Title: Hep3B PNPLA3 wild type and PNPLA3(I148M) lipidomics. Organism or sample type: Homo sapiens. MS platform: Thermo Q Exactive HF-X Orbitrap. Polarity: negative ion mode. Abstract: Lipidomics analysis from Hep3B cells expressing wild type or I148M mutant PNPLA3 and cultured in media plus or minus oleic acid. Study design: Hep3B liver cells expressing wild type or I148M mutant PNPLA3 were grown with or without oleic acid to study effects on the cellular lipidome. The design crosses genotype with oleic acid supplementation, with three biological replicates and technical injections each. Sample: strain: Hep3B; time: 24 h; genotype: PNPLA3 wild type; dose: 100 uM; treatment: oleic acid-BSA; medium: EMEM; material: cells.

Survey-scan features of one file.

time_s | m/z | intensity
575 | 890.4490 | 6.5e4
575 | 232.9307 | 5.4e4
575 | 311.2222 | 4.1e4
575 | 348.9536 | 3.8e4
575 | 828.4791 | 2.1e5
575 | 706.4655 | 2.0e5
575 | 869.5197 | 8.8e4
575 | 744.5188 | 7.8e4
575 | 733.5009 | 6.5e4
576 | 564.4028 | 2.4e5
576 | 666.4924 | 6.5e4
577 | 874.4837 | 6.3e4
577 | 966.5833 | 5.8e4
577 | 764.5228 | 5.7e4
577 | 964.4529 | 4.4e4
579 | 843.5201 | 1.3e5
579 | 715.6115 | 7.0e4
579 | 218.8775 | 6.4e4
579 | 652.4556 | 5.0e4
580 | 874.5601 | 3.4e5
581 | 951.2350 | 1.0e5
581 | 407.1683 | 9.9e4
582 | 910.5034 | 8.5e4
582 | 916.4670 | 7.1e4
582 | 990.4688 | 5.3e4
583 | 715.5112 | 9.8e4
583 | 922.4834 | 9.2e4
583 | 223.0279 | 5.4e4
583 | 743.6345 | 4.7e4
583 | 285.2070 | 4.4e4
584 | 854.4954 | 2.5e5
584 | 573.4158 | 1.5e5
584 | 1038.6595 | 1.2e5
584 | 892.5318 | 1.1e5
584 | 836.5302 | 1.1e5
584 | 221.1543 | 8.0e4
584 | 900.5003 | 7.6e4
584 | 876.5661 | 5.6e4
584 | 842.5160 | 2.4e5
584 | 780.5182 | 1.8e5
